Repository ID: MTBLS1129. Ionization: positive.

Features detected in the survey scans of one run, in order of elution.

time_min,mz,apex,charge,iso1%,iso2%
6.23,359.186,8.9e3,1,25,-
6.23,285.221,8.5e3,-,-,-
6.23,343.222,4.2e3,1,30,-
6.23,218.148,3.5e3,-,-,-
6.24,504.309,7.9e3,1,24,-
6.24,236.999,3.7e3,-,-,-
6.24,61.007,7.3e3,-,-,-
6.24,225.911,5.0e3,-,-,-
6.24,184.984,4.0e3,-,-,-
6.25,796.537,9.5e3,1,45,14
6.25,390.335,5.1e3,-,-,-
6.25,435.286,4.2e3,-,-,-
6.26,292.655,1.1e4,-,-,-
6.26,270.212,1.0e4,-,-,-
6.26,327.233,5.2e3,-,-,-
6.26,600.353,3.4e3,-,-,-
6.26,329.206,4.6e3,-,-,-
6.26,600.345,3.5e3,-,-,-
6.27,291.251,2.5e4,1,16,-
6.27,336.308,2.4e4,1,19,-
6.27,255.628,2.2e4,2,20,-
6.27,538.244,1.3e4,1,33,-
6.27,757.469,1.1e4,1,38,-
6.27,568.336,1.1e4,1,29,-
6.27,365.134,9.7e3,-,-,-
6.27,380.337,8.8e3,1,22,-
6.27,151.095,7.3e3,1,17,-
6.27,288.600,6.9e3,-,-,-
6.27,555.234,6.6e3,1,24,-
6.27,329.210,5.6e3,-,-,-
6.27,467.206,4.5e3,-,-,-
6.27,560.227,4.5e3,-,-,-
6.27,492.737,4.5e3,-,-,-
6.27,279.229,4.3e3,-,-,-
6.27,484.252,3.6e3,-,-,-
6.27,165.105,3.3e3,-,-,-
6.27,473.267,2.4e4,2,43,-
6.27,454.679,1.7e4,-,-,-
6.27,490.223,1.3e4,-,-,-
6.27,282.277,1.0e4,1,21,-
6.27,433.230,8.7e3,1,21,-
6.27,510.214,5.7e3,-,-,-
6.27,375.204,5.0e3,-,-,-
6.27,474.262,4.1e3,-,-,-
6.27,454.788,4.1e3,-,-,-
6.27,274.602,3.9e3,-,-,-
6.27,760.583,3.8e3,-,-,-
6.27,279.233,3.8e3,-,-,-
6.27,401.288,3.5e3,-,-,-
6.28,692.487,3.4e3,-,-,-
6.28,393.240,3.3e3,-,-,-
6.28,603.296,2.1e4,1,25,-
6.28,513.264,2.1e4,2,40,-
6.28,945.517,8.6e3,1,41,-
6.28,505.274,8.0e3,2,47,-
6.28,472.214,7.5e3,-,-,-
6.28,450.356,5.3e3,-,-,-
6.28,739.904,4.8e3,2,76,-
6.28,431.186,4.4e3,-,-,-
6.28,342.513,3.8e3,3,60,-
6.28,691.464,3.7e3,-,-,-
6.29,486.299,1.9e4,2,58,-
6.29,259.147,9.3e3,-,-,-
6.29,971.598,5.9e3,1,60,32
6.29,463.762,5.1e3,2,60,-
6.29,474.748,4.8e3,1,39,-
6.29,760.921,3.9e3,2,79,-
6.29,619.262,3.9e3,-,-,-
6.29,343.193,3.5e3,-,-,-
6.29,482.735,1.2e4,2,45,-
6.29,752.944,8.1e3,1,42,-
6.29,993.124,7.6e3,1,41,-
6.29,472.770,6.6e3,-,-,-
6.29,792.426,5.5e3,2,76,-
6.29,760.932,4.2e3,2,73,-
6.30,564.315,2.2e4,1,32,-
6.30,289.177,1.6e4,-,-,-
6.30,177.956,1.6e4,-,-,-
6.30,482.739,1.1e4,2,48,-
6.30,503.279,8.3e3,-,-,-
6.30,647.436,6.8e3,-,-,-
6.30,148.532,5.7e3,-,-,-
6.30,143.952,4.6e3,-,-,-
6.31,754.991,2.2e4,2,96,-
6.31,500.678,1.7e4,-,-,-
6.31,502.104,1.5e4,-,-,-
6.31,297.147,9.6e3,2,30,-
6.31,342.336,8.3e3,1,28,-
6.31,543.273,7.2e3,2,58,-
6.31,991.989,6.9e3,-,-,-
6.31,291.617,5.7e3,-,-,-
6.31,789.977,4.9e3,2,51,-
6.31,926.512,4.7e3,1,45,-
6.31,796.977,4.7e3,-,-,-
6.31,326.110,4.7e3,2,45,-
6.31,772.466,4.6e3,-,-,-
6.31,730.408,4.5e3,-,-,-
6.31,783.968,4.5e3,2,107,-
6.31,685.391,4.4e3,-,-,-
6.31,314.027,4.1e3,-,-,-
